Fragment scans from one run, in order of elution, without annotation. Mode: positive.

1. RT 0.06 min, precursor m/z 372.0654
66.954 (43) | 73.047 (48) | 74.047 (7) | 91.058 (100) | 92.057 (16) | 92.061 (4) | 98.985 (49) | 108.996 (3) | 114.852 (3) | 121.080 (4) | 126.109 (4) | 174.992 (23) | 204.982 (4) | 269.978 (6) | 285.010 (32) | 286.009 (77) | 300.063 (5) | 350.119 (4) | 356.069 (15) | 357.744 (4)

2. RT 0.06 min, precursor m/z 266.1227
93.006 (3) | 108.062 (2) | 116.966 (4) | 140.165 (2) | 142.982 (13) | 156.997 (52) | 159.013 (4) | 183.005 (2) | 185.029 (17) | 187.044 (2) | 197.029 (19) | 199.044 (79) | 201.060 (3) | 241.091 (100) | 243.107 (25) | 244.888 (3)

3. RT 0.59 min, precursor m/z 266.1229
98.956 (2) | 113.972 (2) | 142.982 (12) | 156.998 (36) | 159.013 (4) | 183.013 (2) | 185.029 (13) | 187.045 (4) | 197.029 (26) | 199.044 (78) | 230.157 (2) | 239.005 (2) | 241.091 (100) | 243.106 (16)

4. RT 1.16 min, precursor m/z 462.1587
91.058 (6) | 167.056 (6) | 226.068 (18) | 245.063 (3) | 258.095 (63) | 300.105 (1) | 341.016 (3) | 354.115 (4) | 356.131 (5) | 359.028 (22) | 386.143 (4) | 430.132 (9) | 462.158 (100)

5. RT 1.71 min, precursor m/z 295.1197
120.081 (20) | 127.123 (2) | 183.042 (2) | 185.058 (28) | 228.100 (3) | 257.127 (29) | 257.140 (4) | 259.142 (100) | 275.152 (17) | 295.117 (32)

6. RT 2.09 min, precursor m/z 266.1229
55.905 (3) | 142.982 (15) | 145.989 (3) | 156.997 (49) | 159.013 (6) | 181.034 (3) | 185.029 (21) | 197.029 (21) | 199.044 (87) | 241.091 (100) | 243.107 (24)

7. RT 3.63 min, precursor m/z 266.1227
81.911 (3) | 142.982 (17) | 156.998 (44) | 167.925 (4) | 185.029 (7) | 197.028 (26) | 199.044 (86) | 210.053 (4) | 210.065 (4) | 236.167 (4) | 241.091 (100) | 243.107 (16)

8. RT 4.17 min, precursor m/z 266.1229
60.008 (4) | 63.914 (4) | 127.056 (5) | 142.982 (6) | 153.202 (5) | 156.998 (32) | 185.029 (10) | 197.029 (12) | 199.044 (77) | 206.076 (5) | 226.877 (4) | 241.091 (100) | 243.107 (7)

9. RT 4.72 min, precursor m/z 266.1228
61.052 (2) | 67.026 (2) | 85.029 (3) | 116.966 (3) | 142.982 (12) | 156.998 (42) | 159.013 (5) | 162.815 (3) | 183.013 (3) | 185.029 (14) | 187.044 (3) | 197.029 (22) | 199.044 (85) | 241.091 (100) | 242.968 (2) | 243.107 (23) | 256.798 (2)

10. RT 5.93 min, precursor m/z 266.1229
59.050 (7) | 80.948 (5) | 142.981 (11) | 156.997 (53) | 185.029 (21) | 187.044 (5) | 197.029 (32) | 199.044 (84) | 201.060 (4) | 223.930 (3) | 232.134 (3) | 241.091 (100) | 243.107 (33) | 266.123 (5)

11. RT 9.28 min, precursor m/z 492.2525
80.948 (1) | 82.945 (1) | 96.893 (1) | 112.921 (1) | 127.033 (1) | 128.040 (2) | 141.048 (3) | 158.075 (2) | 185.038 (1) | 202.064 (14) | 213.908 (1) | 239.085 (1) | 254.108 (1) | 291.195 (1) | 292.167 (1) | 329.192 (1) | 356.684 (1) | 395.123 (1) | 412.679 (1) | 418.229 (3) | 447.231 (3) | 448.263 (13) | 492.252 (100)

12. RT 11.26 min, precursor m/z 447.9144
57.071 (7) | 69.006 (4) | 71.086 (4) | 75.000 (6) | 80.948 (9) | 82.945 (5) | 85.073 (5) | 85.102 (5) | 91.058 (18) | 92.057 (6) | 96.894 (6) | 98.985 (99) | 149.023 (100) | 208.953 (32) | 210.034 (5) | 210.950 (19) | 219.915 (5) | 224.125 (4) | 276.017 (4) | 318.775 (4) | 360.029 (5) | 362.026 (22)

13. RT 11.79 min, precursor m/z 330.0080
98.985 (100) | 116.995 (3) | 174.992 (5) | 176.989 (3) | 268.263 (12) | 269.267 (84)

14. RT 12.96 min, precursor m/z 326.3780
98.985 (100) | 116.995 (3) | 174.992 (13) | 326.378 (10)

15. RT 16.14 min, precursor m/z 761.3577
97.029 (95) | 184.073 (7) | 237.010 (100) | 329.057 (50) | 391.014 (14) | 409.023 (6) | 743.341 (3) | 761.355 (7)

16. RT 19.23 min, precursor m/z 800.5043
86.097 (4) | 125.000 (2) | 184.073 (100) | 185.077 (7) | 186.077 (3) | 203.052 (3) | 262.253 (2) | 265.008 (4) | 283.019 (77) | 500.483 (9) | 518.492 (2) | 540.475 (35) | 558.486 (3) | 656.448 (2)

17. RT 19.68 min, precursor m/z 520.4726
56.050 (3) | 256.227 (2) | 266.248 (5) | 284.258 (100) | 311.258 (3) | 502.498 (2) | 520.471 (48)

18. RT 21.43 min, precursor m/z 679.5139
101.972 (2) | 130.003 (28) | 148.013 (100) | 184.073 (4) | 554.491 (57) | 572.501 (84) | 679.512 (4)

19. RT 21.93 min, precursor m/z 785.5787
60.082 (2) | 86.097 (7) | 125.000 (2) | 184.073 (100) | 185.077 (31) | 186.078 (23) | 187.081 (2)

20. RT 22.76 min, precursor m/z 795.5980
86.097 (6) | 104.107 (2) | 125.000 (2) | 184.073 (100) | 185.077 (29) | 186.078 (19)

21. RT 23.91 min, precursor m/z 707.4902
54.999 (3) | 67.055 (5) | 68.027 (2) | 71.917 (3) | 80.949 (2) | 81.071 (2) | 113.040 (2) | 115.841 (2) | 120.149 (2) | 161.010 (2) | 222.867 (3) | 236.254 (4) | 236.264 (3) | 262.253 (14) | 266.767 (3) | 267.128 (2) | 280.889 (3) | 355.709 (3) | 389.441 (3) | 423.401 (2) | 433.054 (2) | 439.202 (11) | 495.266 (100) | 551.328 (79) | 582.561 (4) | 607.390 (22)

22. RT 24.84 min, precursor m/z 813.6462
86.097 (6) | 125.000 (2) | 184.073 (100) | 185.077 (27) | 186.078 (16)

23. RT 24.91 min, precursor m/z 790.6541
184.073 (23) | 185.077 (5) | 186.078 (2) | 306.315 (11) | 318.315 (100) | 336.326 (10) | 612.606 (2)

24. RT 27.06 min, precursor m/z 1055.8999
85.102 (4) | 215.034 (3) | 271.096 (14) | 281.081 (4) | 293.153 (12) | 309.075 (4) | 319.132 (11) | 337.143 (22) | 349.216 (17) | 363.233 (2) | 365.138 (29) | 375.195 (26) | 393.206 (22) | 403.190 (5) | 405.279 (8) | 421.201 (100) | 431.258 (13) | 449.268 (8) | 460.333 (4) | 477.263 (30) | 505.333 (5)

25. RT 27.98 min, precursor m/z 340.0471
71.038 (20) | 166.131 (19) | 179.041 (100) | 295.283 (17)

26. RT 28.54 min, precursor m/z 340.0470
71.038 (60) | 95.086 (64) | 97.102 (100) | 179.041 (76) | 181.037 (85) | 191.780 (49) | 253.777 (55) | 262.082 (49) | 283.087 (57)

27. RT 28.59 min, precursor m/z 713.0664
57.071 (6) | 71.038 (12) | 88.064 (20) | 96.894 (12) | 109.101 (6) | 145.051 (3) | 177.044 (92) | 179.041 (100) | 181.038 (23) | 223.064 (5) | 230.046 (5) | 232.044 (6) | 283.050 (35) | 285.047 (70) | 287.044 (35) | 289.041 (4) | 331.712 (3) | 336.053 (16) | 338.050 (52) | 340.047 (47) | 342.044 (11) | 391.053 (6) | 393.050 (6) | 444.056 (5) | 446.053 (4) | 493.972 (4) | 543.067 (3) | 618.099 (3)

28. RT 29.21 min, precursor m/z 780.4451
80.948 (76) | 82.945 (12) | 85.102 (3) | 95.086 (3) | 96.890 (7) | 99.924 (2) | 109.102 (3) | 138.907 (11) | 184.073 (10) | 196.865 (43) | 198.862 (32) | 212.775 (3) | 254.824 (100) | 256.821 (99) | 258.817 (13) | 312.781 (24) | 314.779 (38) | 316.777 (5) | 332.282 (3) | 370.741 (17) | 372.738 (38) | 374.734 (15) | 428.700 (5) | 430.697 (24) | 432.694 (4) | 489.722 (4) | 490.653 (3) | 758.329 (4)

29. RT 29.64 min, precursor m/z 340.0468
53.032 (26) | 61.051 (24) | 71.038 (26) | 73.035 (30) | 88.064 (30) | 93.020 (27) | 96.890 (55) | 100.055 (21) | 135.117 (27) | 177.043 (28) | 179.041 (100) | 236.780 (42) | 289.697 (26)

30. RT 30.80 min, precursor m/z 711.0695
57.070 (4) | 62.914 (3) | 71.038 (16) | 88.064 (8) | 99.094 (4) | 105.091 (4) | 123.117 (3) | 162.095 (4) | 177.043 (100) | 179.040 (51) | 181.038 (5) | 230.046 (4) | 232.042 (5) | 283.050 (42) | 285.047 (59) | 287.044 (8) | 336.053 (22) | 338.050 (47) | 340.048 (7) | 359.371 (4) | 499.062 (4) | 563.621 (4) | 627.238 (4)

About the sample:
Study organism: Bathymodiolus antarcticus|1684310
Acquired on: Q Exactive
Preparation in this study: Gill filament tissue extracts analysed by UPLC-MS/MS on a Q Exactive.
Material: gill filament
Project: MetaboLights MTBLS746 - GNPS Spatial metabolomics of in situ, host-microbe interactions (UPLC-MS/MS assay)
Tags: GNPS Metabolomics MetaboLights
